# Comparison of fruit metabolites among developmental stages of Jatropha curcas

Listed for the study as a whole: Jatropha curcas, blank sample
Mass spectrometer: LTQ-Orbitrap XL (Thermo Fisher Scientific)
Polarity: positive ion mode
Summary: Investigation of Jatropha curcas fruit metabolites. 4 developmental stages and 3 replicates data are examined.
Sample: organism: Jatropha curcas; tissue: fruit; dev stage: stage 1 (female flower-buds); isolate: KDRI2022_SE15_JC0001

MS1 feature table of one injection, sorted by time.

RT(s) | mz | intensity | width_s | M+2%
390 | 237.063 | 6.1e4 | 8 | -
392 | 148.061 | 5.7e5 | 10 | -
392 | 276.119 | 3.5e5 | 12 | -
392 | 365.106 | 3.4e5 | 14 | -
392 | 490.177 | 3.4e5 | 9 | -
392 | 402.197 | 2.6e5 | 9 | -
392 | 367.082 | 1.8e5 | 12 | -
392 | 360.157 | 1.5e5 | 9 | -
392 | 709.198 | 1.4e5 | 10 | -
392 | 116.066 | 1.3e5 | 9 | -
392 | 259.081 | 1.3e5 | 12 | -
392 | 362.097 | 1.1e5 | 9 | -
392 | 533.155 | 9.7e4 | 7 | -
392 | 235.129 | 9.3e4 | 10 | -
392 | 360.161 | 8.2e4 | 10 | -
392 | 390.161 | 7.0e4 | 21 | -
392 | 297.076 | 6.9e4 | 9 | -
392 | 296.134 | 6.4e4 | 9 | -
392 | 200.092 | 6.3e4 | 10 | -
392 | 295.102 | 6.1e4 | 23 | -
392 | 704.214 | 5.8e4 | 9 | -
394 | 159.051 | 2.5e5 | 11 | -
394 | 800.304 | 1.6e5 | 7 | -
394 | 488.198 | 1.6e5 | 20 | -
394 | 832.330 | 1.4e5 | 7 | -
394 | 981.474 | 1.4e5 | 16 | -
394 | 504.192 | 1.1e5 | 9 | -
394 | 457.077 | 9.5e4 | 12 | -
394 | 620.240 | 6.7e4 | 9 | -
394 | 506.348 | 6.0e4 | 13 | -
394 | 286.213 | 5.9e4 | 9 | -
394 | 203.563 | 5.8e4 | 9 | -
395 | 116.073 | 4.5e5 | 7 | -
395 | 280.085 | 2.3e5 | 7 | -
395 | 162.076 | 2.0e5 | 11 | -
395 | 116.075 | 1.8e5 | 7 | -
395 | 117.068 | 1.6e5 | 9 | -
395 | 116.065 | 1.3e5 | 5 | -
395 | 116.077 | 1.0e5 | 7 | -
395 | 384.150 | 7.7e4 | 20 | -
395 | 240.071 | 6.8e4 | 17 | -
395 | 982.477 | 6.1e4 | 14 | -
395 | 1374.407 | 5.9e4 | 7 | -
397 | 187.108 | 4.0e5 | 5 | -
397 | 430.192 | 3.8e5 | 7 | -
397 | 462.218 | 2.8e5 | 8 | -
397 | 128.071 | 1.0e5 | 13 | -
397 | 337.161 | 8.8e4 | 9 | -
397 | 207.061 | 7.2e4 | 13 | -
397 | 255.145 | 6.6e4 | 8 | -
399 | 1032.290 | 3.4e5 | 20 | 14
399 | 322.150 | 2.3e5 | 10 | -
399 | 340.124 | 2.2e5 | 11 | -
399 | 657.245 | 1.9e5 | 10 | -
399 | 631.149 | 1.4e5 | 10 | -
399 | 219.098 | 1.3e5 | 13 | -
399 | 674.272 | 1.0e5 | 9 | -
399 | 531.150 | 7.3e4 | 8 | -
401 | 190.119 | 5.6e5 | 10 | -
401 | 117.055 | 4.9e5 | 15 | -
401 | 629.250 | 2.8e5 | 8 | -
401 | 135.065 | 2.4e5 | 10 | -
401 | 337.111 | 1.6e5 | 10 | -
401 | 1015.263 | 1.5e5 | 20 | -
401 | 621.146 | 8.6e4 | 8 | -
401 | 236.113 | 6.6e4 | 8 | -
401 | 192.087 | 6.3e4 | 8 | -
403 | 147.065 | 5.0e5 | 9 | -
403 | 231.027 | 4.6e5 | 8 | -
403 | 499.088 | 4.0e5 | 9 | -
403 | 137.081 | 3.6e5 | 15 | -
403 | 157.050 | 3.1e5 | 9 | -
403 | 249.108 | 2.4e5 | 9 | -
403 | 300.087 | 2.3e5 | 9 | -
403 | 404.108 | 2.3e5 | 9 | -
403 | 543.133 | 2.2e5 | 11 | -
403 | 215.053 | 1.8e5 | 9 | -
403 | 253.128 | 1.6e5 | 9 | -
403 | 270.118 | 1.5e5 | 11 | -
403 | 420.103 | 1.4e5 | 9 | -
403 | 324.071 | 1.1e5 | 13 | -
403 | 316.062 | 1.1e5 | 9 | -
403 | 308.076 | 1.0e5 | 9 | -
403 | 182.102 | 8.3e4 | 7 | -
403 | 355.124 | 7.8e4 | 13 | -
403 | 1053.219 | 6.8e4 | 18 | -
403 | 527.158 | 5.9e4 | 8 | -
405 | 171.077 | 6.0e5 | 9 | -
405 | 615.135 | 3.4e5 | 13 | -
405 | 238.092 | 2.0e5 | 13 | -
405 | 316.082 | 1.1e5 | 13 | -
405 | 409.092 | 1.1e5 | 11 | -
405 | 587.230 | 1.1e5 | 9 | -
405 | 291.048 | 9.4e4 | 11 | -
405 | 515.119 | 8.9e4 | 9 | -
405 | 165.076 | 8.7e4 | 11 | -
405 | 429.099 | 6.9e4 | 11 | -
407 | 225.061 | 6.0e5 | 20 | -
407 | 428.037 | 4.9e5 | 22 | -
407 | 138.058 | 2.8e5 | 5 | -
407 | 146.045 | 2.3e5 | 9 | -
407 | 589.156 | 2.2e5 | 9 | -
407 | 167.092 | 1.7e5 | 11 | -
407 | 149.081 | 1.6e5 | 11 | -
407 | 397.092 | 1.5e5 | 10 | -
407 | 131.070 | 1.2e5 | 12 | -
407 | 603.135 | 1.0e5 | 9 | -
407 | 323.055 | 6.5e4 | 13 | -
407 | 338.108 | 6.3e4 | 7 | -
408 | 247.043 | 4.4e5 | 18 | -
408 | 138.060 | 1.8e5 | 10 | -
408 | 306.049 | 1.1e5 | 7 | -
408 | 487.088 | 1.0e5 | 9 | -
408 | 513.067 | 1.0e5 | 14 | -
408 | 310.150 | 9.1e4 | 8 | -
408 | 629.114 | 7.6e4 | 14 | -
408 | 340.066 | 7.1e4 | 14 | -
408 | 143.034 | 7.0e4 | 28 | -
410 | 119.070 | 9.3e4 | 18 | -
410 | 429.082 | 6.8e4 | 12 | -
410 | 192.123 | 6.5e4 | 7 | -
410 | 471.096 | 6.4e4 | 12 | -
410 | 267.108 | 6.2e4 | 19 | -
410 | 334.066 | 6.1e4 | 8 | -
410 | 332.077 | 6.0e4 | 14 | -
412 | 946.326 | 3.7e5 | 12 | 10
412 | 218.102 | 3.2e5 | 10 | -
412 | 571.235 | 2.3e5 | 10 | -
412 | 138.049 | 1.6e5 | 10 | -
412 | 205.090 | 1.2e5 | 12 | -
412 | 138.061 | 1.2e5 | 10 | -
412 | 423.072 | 1.0e5 | 14 | -
412 | 176.011 | 1.0e5 | 8 | -
412 | 143.082 | 1.0e5 | 8 | -
412 | 138.063 | 9.2e4 | 8 | -
412 | 608.204 | 8.3e4 | 10 | -
412 | 356.061 | 8.0e4 | 12 | -
412 | 173.045 | 7.5e4 | 13 | -
412 | 138.066 | 7.3e4 | 7 | -
412 | 411.071 | 6.8e4 | 10 | -
412 | 967.255 | 6.2e4 | 10 | -
412 | 138.044 | 6.1e4 | 7 | -
413 | 677.178 | 5.0e5 | 12 | 6
413 | 624.235 | 3.4e5 | 10 | -
413 | 715.133 | 2.3e5 | 13 | -
413 | 299.160 | 2.3e5 | 7 | -
413 | 742.262 | 1.6e5 | 8 | -
413 | 659.167 | 1.5e5 | 10 | -
413 | 1027.384 | 1.3e5 | 10 | -
413 | 445.193 | 1.2e5 | 8 | -
413 | 321.003 | 1.0e5 | 10 | -
413 | 437.051 | 8.3e4 | 10 | -
413 | 588.261 | 7.9e4 | 5 | -
413 | 295.024 | 6.7e4 | 10 | -
413 | 1094.363 | 6.6e4 | 8 | -
413 | 455.061 | 6.5e4 | 8 | -
415 | 277.103 | 2.8e5 | 8 | -
415 | 166.036 | 1.2e5 | 72 | -
415 | 746.329 | 1.1e5 | 15 | -
415 | 725.235 | 1.1e5 | 8 | -
417 | 158.003 | 2.6e5 | 28 | -
417 | 202.107 | 2.0e5 | 10 | -
417 | 175.101 | 1.5e5 | 8 | -
417 | 277.013 | 1.2e5 | 12 | -
417 | 914.209 | 8.7e4 | 7 | -
417 | 244.111 | 7.8e4 | 8 | -
417 | 1139.653 | 7.0e4 | 24 | -
418 | 851.278 | 5.7e5 | 8 | -
418 | 112.076 | 5.4e5 | 9 | -
418 | 129.102 | 4.8e5 | 9 | -
418 | 176.105 | 3.3e5 | 9 | -
418 | 213.064 | 2.5e5 | 9 | -
418 | 201.993 | 1.5e5 | 24 | -
418 | 441.082 | 1.4e5 | 8 | -
418 | 781.309 | 1.2e5 | 8 | -
418 | 281.045 | 1.2e5 | 9 | -
418 | 157.097 | 1.2e5 | 7 | -
418 | 647.251 | 1.1e5 | 7 | -
418 | 1235.442 | 1.0e5 | 7 | -
418 | 242.562 | 9.4e4 | 10 | -
418 | 517.224 | 9.3e4 | 8 | -
418 | 459.092 | 7.9e4 | 9 | -
418 | 1103.399 | 6.8e4 | 9 | -
418 | 473.234 | 6.5e4 | 5 | -
418 | 130.008 | 6.1e4 | 24 | -
420 | 175.104 | 5.5e5 | 9 | -
420 | 129.055 | 4.5e5 | 10 | -
420 | 175.111 | 3.8e5 | 12 | -
420 | 445.113 | 2.8e5 | 7 | -
420 | 233.063 | 2.2e5 | 8 | -
420 | 175.100 | 1.4e5 | 9 | -
420 | 175.096 | 1.0e5 | 8 | -
420 | 175.119 | 9.4e4 | 5 | -
420 | 325.035 | 9.3e4 | 9 | -
420 | 177.034 | 9.2e4 | 26 | -
420 | 232.129 | 7.8e4 | 9 | -
420 | 484.117 | 6.5e4 | 10 | -
420 | 197.090 | 6.1e4 | 7 | -
422 | 249.037 | 4.9e5 | 10 | -
422 | 744.083 | 3.2e5 | 10 | -
422 | 372.545 | 2.1e5 | 12 | -
422 | 131.118 | 1.4e5 | 7 | -
422 | 415.103 | 1.2e5 | 9 | -
422 | 368.155 | 9.3e4 | 7 | -
422 | 164.055 | 6.3e4 | 9 | -
423 | 206.102 | 2.9e5 | 9 | -
423 | 385.092 | 2.9e5 | 9 | -
423 | 101.060 | 2.3e5 | 10 | -
423 | 324.165 | 1.0e5 | 9 | -
423 | 346.171 | 8.9e4 | 7 | -
423 | 381.061 | 8.4e4 | 15 | -
425 | 325.071 | 4.9e5 | 7 | -
425 | 222.061 | 4.5e5 | 7 | -
425 | 117.055 | 3.2e5 | 9 | -
425 | 355.082 | 3.1e5 | 7 | -
425 | 151.060 | 2.1e5 | 7 | -
425 | 133.050 | 2.0e5 | 9 | -
425 | 219.027 | 1.9e5 | 9 | -
425 | 270.118 | 1.8e5 | 10 | -
425 | 221.024 | 1.8e5 | 14 | -
425 | 265.014 | 1.1e5 | 10 | -
425 | 168.087 | 9.4e4 | 7 | -
425 | 395.166 | 8.5e4 | 7 | -
425 | 372.150 | 8.2e4 | 12 | -
425 | 203.053 | 7.1e4 | 9 | -
427 | 278.087 | 1.0e5 | 7 | -
427 | 349.035 | 9.3e4 | 9 | -
427 | 367.045 | 9.2e4 | 7 | -
427 | 404.140 | 6.7e4 | 14 | -
427 | 1123.678 | 6.3e4 | 19 | -
427 | 336.140 | 6.2e4 | 12 | -
429 | 1078.367 | 4.0e5 | 21 | 15
429 | 624.235 | 3.8e5 | 16 | -
429 | 230.990 | 3.6e5 | 9 | -
429 | 188.067 | 3.1e5 | 7 | -
429 | 257.085 | 2.3e5 | 12 | -
429 | 490.177 | 1.6e5 | 22 | -
429 | 195.088 | 1.4e5 | 18 | -
429 | 145.061 | 1.2e5 | 12 | -
429 | 162.076 | 1.1e5 | 19 | -
430 | 173.044 | 4.7e5 | 5 | -
430 | 522.203 | 3.4e5 | 9 | -
430 | 325.043 | 2.6e5 | 7 | -
430 | 118.050 | 2.2e5 | 9 | -
430 | 777.206 | 1.5e5 | 9 | -
430 | 348.140 | 1.5e5 | 11 | -
430 | 163.071 | 1.4e5 | 5 | -
430 | 552.119 | 1.3e5 | 7 | -
430 | 351.069 | 1.1e5 | 12 | -
430 | 505.176 | 1.1e5 | 11 | -
430 | 622.219 | 9.9e4 | 7 | -
430 | 158.081 | 7.2e4 | 11 | -
430 | 100.039 | 6.6e4 | 7 | -
432 | 205.118 | 4.7e5 | 9 | -
432 | 315.129 | 4.4e5 | 7 | -
432 | 316.160 | 4.1e5 | 9 | -
432 | 381.139 | 3.7e5 | 7 | -
432 | 377.048 | 3.7e5 | 11 | -
432 | 153.076 | 3.3e5 | 9 | -
432 | 321.082 | 3.0e5 | 9 | -
432 | 299.134 | 2.7e5 | 9 | -
432 | 285.118 | 2.4e5 | 7 | -
432 | 191.055 | 2.4e5 | 9 | -
432 | 325.113 | 2.2e5 | 11 | -
432 | 295.102 | 2.0e5 | 14 | -
432 | 739.251 | 2.0e5 | 11 | -
432 | 217.118 | 1.9e5 | 7 | -
432 | 212.113 | 1.8e5 | 9 | -
432 | 343.123 | 1.2e5 | 9 | -
432 | 485.127 | 1.2e5 | 5 | -
432 | 513.122 | 1.1e5 | 5 | -
432 | 361.074 | 1.1e5 | 13 | -
432 | 457.155 | 9.9e4 | 7 | -
432 | 721.240 | 8.5e4 | 7 | -
432 | 149.081 | 7.8e4 | 9 | -
432 | 303.071 | 7.7e4 | 7 | -
432 | 589.198 | 7.5e4 | 12 | -
432 | 337.090 | 7.5e4 | 7 | -
432 | 313.113 | 7.3e4 | 14 | -
432 | 276.119 | 7.1e4 | 12 | -
434 | 725.235 | 5.0e5 | 5 | -
434 | 607.208 | 4.8e5 | 7 | -
434 | 118.085 | 4.5e5 | 9 | -
434 | 112.051 | 4.3e5 | 5 | -
434 | 310.150 | 4.0e5 | 5 | -
434 | 178.107 | 3.8e5 | 7 | -
434 | 662.214 | 3.5e5 | 9 | -
434 | 742.262 | 2.4e5 | 7 | -
434 | 344.155 | 2.2e5 | 16 | -
434 | 165.076 | 1.9e5 | 7 | -
434 | 368.155 | 1.7e5 | 7 | -
434 | 263.124 | 1.7e5 | 7 | -
434 | 187.108 | 1.7e5 | 7 | -
434 | 130.602 | 1.6e5 | 7 | -
434 | 277.103 | 1.6e5 | 5 | -
434 | 365.155 | 1.5e5 | 12 | -
434 | 164.092 | 1.5e5 | 18 | -
434 | 124.039 | 1.4e5 | 11 | -
434 | 918.330 | 1.2e5 | 9 | -
434 | 459.209 | 1.2e5 | 5 | -
434 | 323.097 | 1.0e5 | 7 | -
434 | 275.070 | 9.1e4 | 11 | -
434 | 177.076 | 8.8e4 | 7 | -
434 | 222.097 | 8.8e4 | 9 | -
434 | 107.070 | 8.0e4 | 156 | -
434 | 242.123 | 7.6e4 | 9 | -
434 | 334.125 | 7.5e4 | 9 | -
434 | 161.045 | 7.3e4 | 11 | -
434 | 172.097 | 6.8e4 | 11 | -
434 | 176.128 | 5.9e4 | 9 | -
434 | 113.060 | 5.8e4 | 73 | -
436 | 340.124 | 5.8e5 | 7 | -
436 | 192.050 | 5.7e5 | 7 | -
436 | 204.123 | 3.1e5 | 5 | -
436 | 203.103 | 3.0e5 | 11 | -
436 | 339.092 | 2.7e5 | 11 | -
436 | 246.145 | 2.4e5 | 5 | -
436 | 283.102 | 2.4e5 | 7 | -
436 | 321.058 | 1.8e5 | 11 | -
436 | 174.113 | 1.8e5 | 7 | -
436 | 286.150 | 1.3e5 | 9 | -
436 | 175.079 | 1.2e5 | 12 | -
436 | 354.140 | 9.9e4 | 11 | -
436 | 160.061 | 9.4e4 | 9 | -
436 | 269.123 | 8.4e4 | 9 | -
436 | 142.086 | 8.3e4 | 18 | -
436 | 497.072 | 8.1e4 | 7 | -
436 | 364.065 | 8.0e4 | 7 | -
436 | 328.160 | 7.4e4 | 9 | -
436 | 305.084 | 7.1e4 | 7 | -
436 | 234.061 | 6.8e4 | 7 | -
436 | 361.053 | 6.0e4 | 10 | -
436 | 353.066 | 5.9e4 | 32 | -
438 | 291.130 | 3.4e5 | 7 | -
438 | 177.039 | 3.1e5 | 7 | -
438 | 457.193 | 2.7e5 | 9 | -
438 | 233.113 | 2.7e5 | 7 | -
438 | 456.171 | 2.6e5 | 7 | -
438 | 400.182 | 2.4e5 | 7 | -
438 | 301.145 | 2.4e5 | 7 | -
438 | 189.051 | 1.5e5 | 12 | -
438 | 162.113 | 1.2e5 | 19 | -
438 | 216.050 | 1.0e5 | 7 | -
438 | 290.135 | 9.3e4 | 9 | -
438 | 326.108 | 7.2e4 | 18 | -
438 | 144.605 | 6.5e4 | 7 | -
439 | 219.134 | 3.3e5 | 14 | -
439 | 342.140 | 2.2e5 | 10 | -
439 | 112.087 | 1.5e5 | 7 | -
439 | 170.056 | 1.5e5 | 9 | -
439 | 514.215 | 1.1e5 | 9 | -
439 | 189.123 | 1.0e5 | 12 | -
439 | 400.342 | 9.2e4 | 7 | -
439 | 217.130 | 8.2e4 | 5 | -
439 | 160.100 | 8.0e4 | 9 | -
439 | 146.014 | 6.6e4 | 41 | -
441 | 351.014 | 2.9e5 | 12 | -
441 | 152.055 | 2.4e5 | 14 | -
441 | 135.029 | 1.7e5 | 9 | -
441 | 221.013 | 1.7e5 | 10 | -
441 | 322.970 | 1.6e5 | 41 | -
441 | 321.962 | 1.5e5 | 16 | -
441 | 193.034 | 1.2e5 | 9 | -
441 | 172.985 | 8.9e4 | 14 | -
441 | 157.011 | 8.9e4 | 18 | -
441 | 344.134 | 7.1e4 | 7 | -
441 | 262.092 | 6.3e4 | 9 | -
441 | 215.016 | 5.8e4 | 7 | -
443 | 427.030 | 1.5e5 | 41 | -
443 | 467.061 | 1.2e5 | 12 | -
443 | 188.092 | 9.9e4 | 14 | -
443 | 210.097 | 9.3e4 | 14 | -
443 | 244.129 | 6.1e4 | 9 | -
445 | 154.002 | 4.7e5 | 41 | -
445 | 248.982 | 3.3e5 | 43 | -
445 | 291.020 | 2.0e5 | 39 | -
445 | 130.050 | 1.6e5 | 25 | -
445 | 306.997 | 1.5e5 | 41 | -
445 | 192.123 | 1.0e5 | 18 | -
445 | 259.021 | 5.9e4 | 7 | -
446 | 148.061 | 2.8e5 | 14 | -
446 | 310.666 | 1.3e5 | 12 | -
446 | 222.061 | 9.4e4 | 16 | -
446 | 250.016 | 7.9e4 | 19 | -
446 | 309.040 | 7.7e4 | 49 | -
448 | 220.118 | 1.6e5 | 14 | -
448 | 162.040 | 9.7e4 | 11 | -
448 | 473.072 | 9.1e4 | 38 | -
448 | 383.004 | 8.0e4 | 36 | -
450 | 441.019 | 9.4e4 | 38 | -
450 | 444.056 | 6.3e4 | 36 | -
450 | 237.019 | 6.0e4 | 21 | -
453 | 339.050 | 8.7e4 | 46 | -
457 | 287.196 | 1.4e5 | 13 | -
459 | 265.050 | 1.5e5 | 41 | -
459 | 144.104 | 8.2e4 | 18 | -
459 | 256.139 | 8.0e4 | 47 | -
464 | 239.051 | 8.2e4 | 40 | -
466 | 107.505 | 8.2e4 | 42 | -
466 | 128.018 | 7.4e4 | 39 | -
